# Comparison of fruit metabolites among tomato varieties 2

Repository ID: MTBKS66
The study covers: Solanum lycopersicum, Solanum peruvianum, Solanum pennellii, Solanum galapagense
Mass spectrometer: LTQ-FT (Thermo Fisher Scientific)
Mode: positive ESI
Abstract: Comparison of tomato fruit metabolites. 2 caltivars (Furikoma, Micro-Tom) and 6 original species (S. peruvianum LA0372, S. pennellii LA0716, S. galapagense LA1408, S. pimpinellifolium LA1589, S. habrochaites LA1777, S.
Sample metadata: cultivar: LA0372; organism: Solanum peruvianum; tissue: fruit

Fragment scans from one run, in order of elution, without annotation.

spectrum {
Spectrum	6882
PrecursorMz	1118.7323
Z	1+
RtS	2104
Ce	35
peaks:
325.1687 [29]
478.8947 [61]
503.0716 [21]
527.3528 [43]
562.1506 [29]
645.3216 [52]
664.1216 [22]
682.0062 [100]
687.2583 [36]
707.2922 [50]
776.5552 [24]
794.3378 [20]
876.6599 [60]
971.5253 [73]
1012.2195 [56]
1060.7437 [39]
1082.8092 [90]
1101.8104 [27]
}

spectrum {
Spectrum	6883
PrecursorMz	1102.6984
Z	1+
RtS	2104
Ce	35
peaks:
339.2935 [6]
485.3477 [15]
486.2951 [17]
487.3067 [9]
535.8898 [5]
607.3502 [10]
608.4003 [10]
647.3591 [20]
648.3173 [15]
665.2368 [84]
666.3351 [100]
835.4337 [6]
891.1050 [6]
892.4446 [8]
893.4938 [16]
989.4502 [10]
1044.4673 [21]
1084.6127 [48]
}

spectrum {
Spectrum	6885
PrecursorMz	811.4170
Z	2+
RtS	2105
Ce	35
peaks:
666.4906 [20]
680.4589 [74]
722.8382 [10]
723.7030 [5]
727.8851 [4]
728.5766 [6]
736.7754 [100]
737.4920 [31]
788.3486 [14]
788.9728 [8]
793.6736 [13]
802.2294 [5]
1065.4629 [5]
1066.6072 [7]
1164.5319 [10]
1165.4977 [16]
1166.5273 [7]
1222.5742 [10]
}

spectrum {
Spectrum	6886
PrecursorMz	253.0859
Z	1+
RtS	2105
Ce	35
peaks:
102.9281 [3]
105.0074 [3]
119.1206 [2]
120.1592 [3]
129.0608 [16]
151.1594 [100]
152.0866 [7]
169.0399 [6]
179.0973 [11]
182.1608 [3]
197.2188 [5]
207.1326 [3]
211.2660 [6]
225.1580 [11]
238.1295 [26]
239.0076 [3]
}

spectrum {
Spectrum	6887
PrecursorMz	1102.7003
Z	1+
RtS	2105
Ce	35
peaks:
339.1153 [5]
485.3196 [14]
486.2597 [18]
487.2565 [6]
504.3091 [7]
608.3306 [7]
632.4431 [5]
647.2588 [20]
648.2225 [24]
665.3073 [55]
666.2698 [100]
892.2976 [9]
893.4633 [11]
971.3811 [7]
1043.7178 [7]
1044.4861 [14]
1074.3452 [5]
1084.4541 [36]
}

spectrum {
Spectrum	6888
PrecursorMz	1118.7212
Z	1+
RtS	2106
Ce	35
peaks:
423.3001 [61]
806.6240 [54]
905.1433 [59]
923.9745 [29]
1008.6835 [100]
1025.6128 [67]
1046.3900 [58]
1100.4303 [34]
}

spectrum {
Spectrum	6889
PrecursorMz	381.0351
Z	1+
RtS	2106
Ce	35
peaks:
312.0114 [31]
313.0162 [100]
}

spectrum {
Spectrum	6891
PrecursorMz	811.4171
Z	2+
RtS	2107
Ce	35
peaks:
666.1721 [11]
666.9896 [5]
680.2106 [49]
680.9485 [14]
722.7116 [11]
723.5617 [4]
728.1387 [5]
736.3347 [14]
737.0073 [100]
788.3022 [16]
789.1470 [7]
793.6694 [10]
1065.4388 [5]
1066.4678 [8]
1164.4939 [7]
1165.4498 [13]
1166.5039 [5]
1222.4397 [5]
}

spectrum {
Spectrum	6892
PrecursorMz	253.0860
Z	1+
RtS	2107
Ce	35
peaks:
129.0748 [9]
151.0776 [100]
152.1075 [3]
167.1030 [3]
179.2103 [4]
197.0005 [11]
207.1792 [2]
211.0071 [4]
223.2774 [2]
235.2367 [4]
238.0887 [17]
239.0485 [4]
}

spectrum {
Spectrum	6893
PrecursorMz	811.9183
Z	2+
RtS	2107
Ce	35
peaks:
666.6437 [12]
680.1584 [23]
680.8277 [35]
681.4876 [8]
722.7986 [4]
723.5092 [11]
728.4781 [5]
736.6508 [26]
737.5895 [100]
788.7909 [15]
789.5202 [7]
794.1384 [9]
1066.4297 [4]
1067.4659 [6]
1164.6223 [7]
1165.6396 [10]
1166.5107 [11]
1223.4380 [6]
}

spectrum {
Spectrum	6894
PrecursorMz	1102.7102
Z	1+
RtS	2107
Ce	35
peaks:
339.3123 [9]
391.3384 [6]
485.3786 [14]
486.3364 [20]
487.2603 [7]
505.4157 [8]
608.2724 [13]
647.3105 [19]
648.3384 [23]
665.2150 [74]
666.2894 [100]
835.3923 [4]
892.3665 [8]
893.2495 [9]
971.3809 [8]
989.4800 [6]
1044.3474 [25]
1084.4476 [54]
}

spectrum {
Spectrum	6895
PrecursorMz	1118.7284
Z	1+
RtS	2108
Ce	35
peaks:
356.4124 [67]
361.3337 [62]
488.4507 [47]
552.3254 [33]
576.2854 [23]
663.4954 [100]
795.0776 [61]
795.8253 [76]
813.3303 [67]
838.6350 [23]
862.2714 [69]
1009.9811 [47]
}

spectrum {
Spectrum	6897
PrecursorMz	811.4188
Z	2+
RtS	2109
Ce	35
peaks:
666.2510 [16]
666.8801 [5]
679.9822 [21]
680.6010 [43]
722.8519 [15]
723.4608 [4]
727.7574 [5]
736.7696 [100]
737.4782 [35]
788.5347 [27]
793.7225 [11]
995.5389 [4]
1065.4058 [4]
1066.5050 [9]
1164.4205 [8]
1165.4604 [18]
1166.4856 [8]
1222.5698 [8]
}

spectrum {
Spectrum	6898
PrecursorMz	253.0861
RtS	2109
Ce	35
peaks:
129.0276 [4]
147.1058 [2]
151.0482 [100]
197.2485 [3]
211.1603 [5]
212.7632 [2]
225.1258 [12]
238.0767 [11]
239.0783 [7]
251.1303 [5]
}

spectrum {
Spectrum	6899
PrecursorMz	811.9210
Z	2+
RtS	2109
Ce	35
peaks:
666.1441 [9]
666.9957 [7]
680.1931 [20]
680.9135 [40]
722.6374 [5]
723.5154 [10]
728.6644 [6]
736.7047 [25]
737.4401 [100]
789.0245 [24]
793.7164 [5]
794.5125 [7]
1067.4568 [6]
1164.4264 [5]
1165.4717 [9]
1166.4478 [15]
1222.5469 [5]
1223.5460 [5]
}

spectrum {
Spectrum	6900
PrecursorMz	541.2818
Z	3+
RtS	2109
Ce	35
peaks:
491.3745 [14]
497.8580 [4]
509.7099 [7]
525.6692 [5]
582.7776 [3]
680.0742 [6]
736.5661 [100]
737.4160 [3]
}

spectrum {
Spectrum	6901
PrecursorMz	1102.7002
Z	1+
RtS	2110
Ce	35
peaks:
339.2296 [5]
391.3274 [5]
485.2684 [13]
486.2326 [22]
487.2095 [5]
607.3547 [5]
608.4235 [9]
647.2041 [17]
648.1595 [25]
665.3542 [63]
666.2879 [100]
834.2794 [5]
892.4114 [10]
893.4449 [6]
1043.6836 [5]
1044.4229 [23]
1074.3546 [6]
1084.4744 [43]
}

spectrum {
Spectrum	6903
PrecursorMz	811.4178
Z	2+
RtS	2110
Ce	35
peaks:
666.1547 [11]
680.2237 [55]
680.9644 [16]
722.8342 [14]
723.4750 [4]
727.8616 [5]
728.5598 [3]
736.7668 [100]
737.5012 [38]
788.5294 [29]
793.6245 [11]
802.2641 [4]
1066.4679 [10]
1164.5601 [9]
1165.5188 [22]
1166.5186 [6]
1221.6196 [4]
1222.5471 [7]
}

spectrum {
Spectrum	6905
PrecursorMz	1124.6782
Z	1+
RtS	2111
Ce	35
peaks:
864.4176 [3]
994.4813 [2]
995.5388 [9]
1038.6978 [4]
1065.7981 [34]
1066.6257 [100]
1067.6519 [2]
1096.6215 [4]
1105.7898 [5]
1106.6251 [26]
}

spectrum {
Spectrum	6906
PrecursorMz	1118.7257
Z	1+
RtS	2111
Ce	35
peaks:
498.3785 [69]
515.4453 [100]
606.5343 [18]
665.5676 [44]
682.0369 [19]
713.0237 [13]
827.2113 [12]
909.6736 [10]
913.7687 [48]
923.2002 [14]
989.4863 [21]
999.1218 [12]
1005.8994 [10]
1050.7827 [14]
1100.2069 [9]
1101.0068 [18]
}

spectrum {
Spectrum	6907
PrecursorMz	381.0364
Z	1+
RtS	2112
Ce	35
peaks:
312.0051 [28]
312.9890 [100]
}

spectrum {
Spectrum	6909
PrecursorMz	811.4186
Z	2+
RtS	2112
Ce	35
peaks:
666.1450 [11]
667.0002 [7]
680.4072 [59]
681.4470 [4]
722.7877 [11]
723.4030 [5]
728.0692 [8]
736.8468 [100]
737.5773 [32]
788.4645 [24]
793.6481 [10]
995.4512 [4]
1065.4485 [5]
1066.4678 [8]
1164.6722 [10]
1165.5681 [18]
1166.5171 [6]
1222.5109 [8]
}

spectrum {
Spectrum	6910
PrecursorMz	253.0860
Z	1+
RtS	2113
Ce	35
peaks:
102.1118 [2]
129.0595 [12]
146.8938 [2]
151.1601 [100]
152.0337 [3]
178.9401 [4]
207.1614 [2]
208.2568 [3]
210.1227 [2]
225.1092 [13]
235.2310 [4]
239.0873 [5]
}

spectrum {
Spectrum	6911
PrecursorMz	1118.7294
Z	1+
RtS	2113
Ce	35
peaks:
358.1674 [100]
610.3586 [38]
679.8937 [27]
682.2001 [11]
688.3409 [42]
777.9012 [39]
840.3070 [31]
859.4668 [20]
892.2163 [20]
926.2039 [23]
956.2866 [73]
989.5146 [73]
1010.5768 [35]
1100.2374 [82]
}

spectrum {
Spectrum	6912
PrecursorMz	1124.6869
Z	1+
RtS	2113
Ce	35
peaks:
864.4391 [2]
994.5360 [5]
995.5850 [7]
1037.5686 [2]
1038.7021 [4]
1065.5615 [56]
1066.5854 [100]
1067.5925 [3]
1096.6172 [4]
1105.5820 [13]
1106.5713 [25]
}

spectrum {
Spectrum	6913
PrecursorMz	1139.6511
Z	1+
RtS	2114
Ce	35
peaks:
1010.4901 [3]
1053.5107 [4]
1081.5046 [100]
1082.5472 [3]
1111.5668 [3]
1121.5264 [41]
}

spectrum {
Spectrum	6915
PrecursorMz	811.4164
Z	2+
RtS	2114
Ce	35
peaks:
666.1913 [10]
667.0001 [3]
679.9873 [13]
680.5912 [35]
722.9363 [14]
728.1125 [6]
736.9774 [100]
737.9194 [4]
788.5142 [19]
793.3821 [4]
794.1402 [6]
802.0527 [4]
1065.6681 [5]
1066.4391 [6]
1164.7074 [8]
1165.5376 [15]
1166.5063 [4]
1222.6501 [5]
}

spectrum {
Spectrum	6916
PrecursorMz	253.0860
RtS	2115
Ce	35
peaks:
129.0816 [13]
151.0762 [100]
167.0668 [6]
169.0124 [2]
189.2314 [3]
190.1980 [3]
197.1784 [8]
225.1322 [17]
235.2499 [6]
238.1642 [9]
239.2421 [2]
}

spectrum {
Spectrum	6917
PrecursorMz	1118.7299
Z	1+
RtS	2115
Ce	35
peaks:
366.0578 [50]
450.3566 [33]
482.9958 [39]
624.3585 [66]
681.0367 [57]
683.5845 [100]
700.4331 [29]
908.6040 [58]
914.4741 [35]
939.3810 [66]
983.4146 [35]
1004.4875 [17]
1020.8174 [39]
1061.8424 [87]
1083.1699 [65]
1101.4725 [35]
}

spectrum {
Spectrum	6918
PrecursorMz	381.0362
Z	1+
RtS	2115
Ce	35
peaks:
311.9595 [32]
312.9563 [100]
363.2567 [2]
}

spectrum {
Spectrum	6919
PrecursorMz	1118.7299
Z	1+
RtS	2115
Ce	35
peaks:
485.0202 [62]
486.2151 [100]
627.6165 [93]
636.3993 [82]
794.3480 [26]
907.4044 [65]
938.3561 [35]
956.6216 [90]
1100.5076 [35]
}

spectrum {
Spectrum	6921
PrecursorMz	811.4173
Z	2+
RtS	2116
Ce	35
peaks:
308.2272 [3]
666.4634 [13]
680.3638 [60]
681.3369 [4]
723.0477 [15]
736.7675 [100]
737.4767 [40]
788.5419 [21]
793.4066 [4]
794.1069 [7]
994.4487 [4]
995.3706 [4]
1065.4934 [4]
1066.4332 [8]
1164.4507 [9]
1165.4816 [17]
1166.4846 [8]
1222.5164 [7]
}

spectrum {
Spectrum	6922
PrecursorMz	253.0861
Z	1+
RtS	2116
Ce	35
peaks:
129.0313 [8]
150.9965 [100]
169.1764 [2]
183.0459 [6]
197.0246 [3]
207.1342 [4]
211.2380 [2]
225.1254 [5]
234.9238 [9]
238.1745 [12]
}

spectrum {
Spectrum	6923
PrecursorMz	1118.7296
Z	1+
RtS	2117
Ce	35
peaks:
458.2097 [100]
469.2914 [15]
485.3125 [13]
515.4694 [35]
665.4849 [74]
775.1465 [9]
795.4321 [38]
821.4130 [35]
850.4722 [13]
956.8320 [27]
1042.5806 [24]
1068.0674 [16]
1091.9121 [31]
1100.3086 [68]
1101.9160 [59]
}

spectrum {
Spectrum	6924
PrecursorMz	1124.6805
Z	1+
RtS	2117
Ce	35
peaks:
994.6514 [4]
995.5979 [6]
1038.6992 [3]
1065.5768 [35]
1066.5840 [100]
1067.5295 [3]
1096.7000 [3]
1105.5875 [8]
1106.5754 [24]
}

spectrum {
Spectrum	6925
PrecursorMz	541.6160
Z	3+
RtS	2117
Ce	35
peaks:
491.5572 [14]
509.8864 [9]
525.8499 [6]
583.1061 [2]
680.1812 [4]
736.7086 [100]
737.4208 [17]
}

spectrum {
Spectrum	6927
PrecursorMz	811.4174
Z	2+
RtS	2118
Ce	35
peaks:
666.3495 [13]
680.2302 [46]
680.9312 [13]
722.8208 [13]
723.6465 [5]
728.1641 [6]
736.8182 [100]
737.5300 [20]
788.5143 [20]
793.6511 [8]
794.5455 [4]
995.5347 [4]
1065.4827 [4]
1066.5034 [7]
1164.4546 [6]
1165.4995 [18]
1166.4771 [5]
1222.5648 [5]
}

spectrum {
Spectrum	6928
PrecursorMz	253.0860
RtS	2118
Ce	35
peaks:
77.1006 [3]
103.1139 [4]
107.0355 [3]
123.1196 [5]
129.0925 [8]
134.9748 [2]
151.1025 [100]
152.1189 [6]
175.1702 [3]
182.0782 [6]
185.0288 [4]
194.0300 [3]
197.1905 [4]
207.9632 [4]
211.1337 [2]
225.1780 [7]
235.0543 [5]
238.1045 [17]
}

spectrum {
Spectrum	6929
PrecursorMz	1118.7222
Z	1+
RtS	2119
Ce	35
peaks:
324.1383 [8]
373.1433 [18]
439.1539 [21]
520.1907 [21]
542.1781 [24]
566.1605 [21]
652.3404 [19]
682.2125 [32]
795.0027 [77]
919.4675 [42]
956.7930 [15]
1043.2397 [28]
1100.9988 [100]
}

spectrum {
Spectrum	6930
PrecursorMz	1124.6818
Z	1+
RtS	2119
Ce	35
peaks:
864.5570 [2]
994.5240 [3]
995.5557 [6]
1038.6260 [4]
1065.5701 [38]
1066.5837 [100]
1067.5178 [3]
1096.6008 [4]
1105.7559 [9]
1106.6433 [23]
}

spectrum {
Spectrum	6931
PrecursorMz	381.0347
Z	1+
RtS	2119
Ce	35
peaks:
311.9958 [31]
312.9887 [100]
346.3001 [3]
363.2843 [3]
364.2483 [2]
}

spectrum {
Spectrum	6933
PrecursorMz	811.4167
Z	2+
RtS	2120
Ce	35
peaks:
666.4152 [17]
680.2501 [47]
681.0490 [8]
722.9140 [12]
728.3608 [4]
736.3494 [12]
737.0113 [100]
737.8737 [5]
788.5222 [16]
793.2442 [3]
794.1038 [9]
802.1107 [4]
1065.4753 [4]
1066.4097 [5]
1164.4807 [10]
1165.5093 [15]
1166.5864 [5]
1222.5665 [6]
}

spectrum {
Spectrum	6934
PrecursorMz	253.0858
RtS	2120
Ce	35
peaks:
107.1077 [6]
109.1499 [2]
135.0643 [3]
151.0960 [100]
197.0610 [17]
207.2085 [11]
209.0051 [3]
210.1504 [6]
211.0222 [3]
235.0323 [8]
238.2212 [13]
239.1320 [4]
}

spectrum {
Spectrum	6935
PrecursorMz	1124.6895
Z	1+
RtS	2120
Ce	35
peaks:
994.4648 [2]
995.5339 [8]
1038.6379 [4]
1065.5518 [21]
1066.5815 [100]
1067.6213 [4]
1096.6224 [4]
1105.7998 [6]
1106.6343 [24]
}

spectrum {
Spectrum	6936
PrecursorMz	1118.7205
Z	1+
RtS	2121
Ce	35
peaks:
357.3481 [65]
638.2549 [78]
666.6159 [29]
682.2358 [26]
793.2250 [100]
798.5388 [21]
833.8096 [98]
872.5995 [62]
956.6315 [96]
1082.5538 [27]
}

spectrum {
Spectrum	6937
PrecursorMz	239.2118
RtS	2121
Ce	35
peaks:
87.9775 [6]
133.1594 [94]
135.0992 [9]
143.1708 [7]
148.1385 [14]
163.1693 [33]
165.1254 [34]
167.1992 [13]
174.9963 [6]
192.9967 [16]
201.9796 [13]
202.9592 [62]
203.9670 [8]
208.0184 [89]
209.2561 [10]
210.9366 [22]
218.2449 [21]
221.2360 [100]
}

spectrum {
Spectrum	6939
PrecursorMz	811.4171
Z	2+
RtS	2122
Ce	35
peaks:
666.2426 [12]
666.9902 [4]
680.2001 [45]
680.8715 [15]
722.8499 [15]
727.7632 [4]
736.4890 [34]
737.1020 [100]
788.3773 [16]
789.1064 [5]
793.3127 [5]
794.0256 [8]
1065.4739 [4]
1066.5228 [8]
1164.6396 [11]
1165.5366 [19]
1166.5361 [5]
1222.4655 [7]
}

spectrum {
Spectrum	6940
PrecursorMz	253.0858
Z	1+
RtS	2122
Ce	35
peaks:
103.0323 [4]
123.0080 [4]
129.1351 [5]
151.0780 [100]
152.1050 [8]
166.1007 [3]
175.2173 [7]
176.2068 [3]
179.0885 [4]
185.2091 [4]
196.9766 [5]
210.2556 [4]
225.1369 [10]
235.1978 [3]
236.2115 [5]
238.0420 [10]
239.1486 [6]
}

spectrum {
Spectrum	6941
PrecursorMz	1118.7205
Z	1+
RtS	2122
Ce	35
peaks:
616.1965 [25]
787.1165 [68]
795.4775 [39]
826.6467 [8]
989.4088 [100]
1068.3695 [22]
1088.6575 [50]
1101.7537 [49]
}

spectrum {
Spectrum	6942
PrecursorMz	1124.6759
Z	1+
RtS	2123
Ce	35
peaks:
864.5190 [2]
995.5762 [7]
1038.4980 [4]
1065.8503 [19]
1066.6428 [100]
1067.7650 [3]
1096.5817 [4]
1106.5405 [29]
}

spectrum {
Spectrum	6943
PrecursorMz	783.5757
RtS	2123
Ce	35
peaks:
393.2739 [39]
403.7982 [17]
478.8753 [17]
491.2330 [14]
502.4141 [29]
553.4199 [67]
571.0515 [13]
583.4202 [51]
587.1470 [15]
600.7386 [34]
637.9851 [29]
642.5397 [16]
681.1613 [19]
700.7805 [30]
755.8591 [19]
765.0704 [100]
765.7252 [17]
768.1602 [31]
}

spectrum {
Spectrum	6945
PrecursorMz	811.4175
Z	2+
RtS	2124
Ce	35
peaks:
666.1310 [11]
666.8992 [7]
680.2404 [53]
680.9874 [19]
722.9206 [16]
728.0140 [8]
736.7822 [100]
737.4053 [29]
738.0473 [5]
788.5113 [25]
793.7106 [15]
802.2219 [7]
1065.4800 [5]
1066.4924 [9]
1164.5099 [12]
1165.5211 [23]
1166.4534 [8]
1222.5300 [7]
}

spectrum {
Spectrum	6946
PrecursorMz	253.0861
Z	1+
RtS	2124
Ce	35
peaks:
105.0741 [3]
123.0980 [2]
126.1517 [4]
129.0682 [11]
135.0967 [3]
151.0294 [100]
152.1788 [3]
154.0997 [3]
176.2005 [7]
185.1613 [8]
190.0831 [3]
190.9305 [3]
197.2148 [9]
210.1948 [2]
225.1408 [15]
235.1501 [4]
238.1446 [16]
239.1056 [7]
}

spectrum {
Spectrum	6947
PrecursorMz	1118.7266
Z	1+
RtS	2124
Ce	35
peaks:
424.0263 [12]
566.1505 [16]
610.4197 [26]
662.9003 [11]
664.2385 [31]
681.1689 [36]
682.5782 [29]
818.0002 [43]
1058.3890 [27]
1061.6385 [15]
1063.4725 [10]
1080.5103 [6]
1100.3711 [100]
}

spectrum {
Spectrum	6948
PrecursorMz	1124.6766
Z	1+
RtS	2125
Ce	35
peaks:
994.5920 [4]
995.5818 [8]
1037.6864 [2]
1038.6309 [4]
1065.6079 [69]
1066.6053 [100]
1067.6744 [2]
1095.7103 [3]
1096.6440 [4]
1105.6385 [14]
1106.6096 [25]
}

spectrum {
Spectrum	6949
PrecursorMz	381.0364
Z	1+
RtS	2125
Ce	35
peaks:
311.9834 [33]
312.9942 [100]
346.3563 [2]
}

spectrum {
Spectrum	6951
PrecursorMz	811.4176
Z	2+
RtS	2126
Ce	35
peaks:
666.4708 [13]
680.2702 [49]
680.9879 [17]
722.7275 [13]
723.5287 [4]
728.0598 [5]
736.7651 [100]
737.4949 [34]
788.3196 [14]
789.0997 [7]
793.6477 [9]
802.1360 [5]
1065.4067 [4]
1066.5406 [8]
1164.6221 [9]
1165.5913 [17]
1166.4910 [4]
1222.4215 [8]
}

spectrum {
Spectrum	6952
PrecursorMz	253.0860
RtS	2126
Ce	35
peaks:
129.1313 [10]
133.0728 [2]
150.9810 [100]
155.1809 [3]
176.2000 [3]
182.0841 [2]
183.1348 [2]
197.2454 [6]
207.0349 [3]
225.2472 [10]
235.1734 [4]
238.1645 [12]
239.0145 [6]
}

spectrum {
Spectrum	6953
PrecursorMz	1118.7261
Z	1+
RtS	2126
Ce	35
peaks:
486.4724 [52]
665.5981 [76]
714.3179 [62]
795.5115 [33]
986.4757 [33]
1100.3827 [100]
}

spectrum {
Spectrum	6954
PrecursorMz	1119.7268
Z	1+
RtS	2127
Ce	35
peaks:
486.9654 [19]
649.4449 [82]
688.2498 [11]
809.1271 [6]
821.0867 [24]
891.4667 [52]
932.7338 [10]
957.1394 [100]
1101.8022 [15]
1103.8425 [47]
}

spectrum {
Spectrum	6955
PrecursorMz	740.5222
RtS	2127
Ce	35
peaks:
599.4030 [100]
}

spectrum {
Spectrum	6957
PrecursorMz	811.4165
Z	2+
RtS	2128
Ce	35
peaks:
666.4697 [10]
680.2524 [43]
680.9843 [15]
722.8641 [9]
727.8387 [5]
736.9128 [100]
737.9427 [6]
788.4146 [17]
789.0339 [6]
793.8091 [12]
802.1614 [4]
1065.4810 [3]
1066.4912 [7]
1164.6592 [10]
1165.5422 [16]
1166.5496 [7]
1221.4917 [3]
1222.4952 [7]
}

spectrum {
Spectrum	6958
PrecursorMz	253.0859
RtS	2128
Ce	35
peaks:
103.1174 [5]
123.1362 [3]
150.9878 [100]
152.0072 [5]
175.0700 [5]
177.1343 [2]
179.2050 [7]
197.2057 [9]
208.1096 [4]
210.1058 [2]
225.1539 [9]
235.1682 [4]
238.1503 [16]
}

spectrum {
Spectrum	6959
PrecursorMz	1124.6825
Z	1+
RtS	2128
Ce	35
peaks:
864.4650 [2]
994.5305 [3]
995.5272 [8]
1038.6111 [4]
1065.5598 [36]
1066.5823 [100]
1067.6241 [2]
1096.7102 [3]
1105.7688 [12]
1106.6257 [23]
}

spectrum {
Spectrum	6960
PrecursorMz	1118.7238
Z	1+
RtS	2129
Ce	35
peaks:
324.7432 [7]
564.5672 [20]
648.4167 [16]
665.4945 [19]
682.5144 [42]
762.2493 [20]
938.6150 [100]
971.6487 [33]
1063.8978 [10]
1100.5891 [71]
}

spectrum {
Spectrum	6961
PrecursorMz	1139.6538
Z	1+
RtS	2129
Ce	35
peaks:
1010.5795 [3]
1053.5442 [4]
1081.5710 [100]
1082.5775 [3]
1111.6122 [2]
1121.5552 [36]
}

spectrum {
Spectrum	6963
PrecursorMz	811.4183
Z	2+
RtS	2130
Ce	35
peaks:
666.2421 [16]
667.0063 [5]
679.9390 [14]
680.5591 [48]
722.9752 [15]
728.2220 [7]
736.8157 [100]
737.4604 [32]
788.5219 [24]
793.3905 [5]
794.1091 [8]
995.4146 [4]
1065.4604 [4]
1066.4655 [7]
1164.4897 [8]
1165.5140 [21]
1166.5353 [6]
1222.5275 [8]
}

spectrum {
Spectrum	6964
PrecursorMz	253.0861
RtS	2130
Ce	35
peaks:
103.1266 [4]
129.0859 [6]
150.9655 [100]
151.9797 [8]
175.1893 [3]
179.1652 [2]
185.1868 [4]
197.1867 [10]
207.1623 [6]
208.1715 [5]
225.0546 [7]
235.1428 [4]
238.0498 [11]
238.8979 [5]
}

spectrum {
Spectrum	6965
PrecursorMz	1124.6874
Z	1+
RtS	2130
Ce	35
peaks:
995.5455 [8]
1038.6443 [4]
1065.6772 [14]
1066.5587 [100]
1067.6987 [4]
1096.6289 [5]
1106.5780 [29]
}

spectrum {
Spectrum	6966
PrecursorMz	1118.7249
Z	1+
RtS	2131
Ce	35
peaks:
339.0690 [69]
372.0095 [59]
439.3119 [25]
509.3533 [76]
517.8469 [79]
550.9628 [50]
682.5993 [96]
700.3481 [84]
795.5024 [100]
908.3232 [12]
909.4713 [88]
938.3025 [65]
1008.3339 [37]
1054.2593 [28]
1100.1958 [26]
}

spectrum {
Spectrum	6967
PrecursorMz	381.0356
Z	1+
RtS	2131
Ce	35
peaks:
311.9677 [32]
312.9471 [100]
}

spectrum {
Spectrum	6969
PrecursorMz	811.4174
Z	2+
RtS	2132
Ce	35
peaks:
666.1838 [13]
667.0347 [3]
680.4004 [65]
723.0499 [14]
727.8024 [5]
728.5986 [4]
736.7689 [100]
737.4913 [33]
788.5595 [24]
793.4050 [7]
794.2122 [7]
1066.4790 [8]
1164.5522 [10]
1165.5555 [21]
1166.5037 [5]
1221.6937 [4]
1222.6157 [7]
1223.5515 [3]
}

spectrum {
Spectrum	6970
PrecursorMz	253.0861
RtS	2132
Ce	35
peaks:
129.0138 [22]
141.1327 [3]
143.0865 [3]
151.1373 [100]
169.1610 [2]
179.2088 [3]
185.1272 [9]
194.0662 [3]
211.0406 [3]
217.1480 [3]
222.1292 [4]
225.2258 [9]
235.1837 [9]
239.2846 [2]
}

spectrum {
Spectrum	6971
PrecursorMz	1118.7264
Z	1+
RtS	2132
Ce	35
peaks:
480.4646 [11]
510.0195 [24]
614.4305 [50]
624.3099 [25]
780.5186 [37]
792.0739 [12]
880.5621 [21]
920.5759 [29]
956.6239 [15]
971.7806 [39]
974.4266 [18]
1059.1985 [8]
1061.8038 [30]
1100.5806 [100]
}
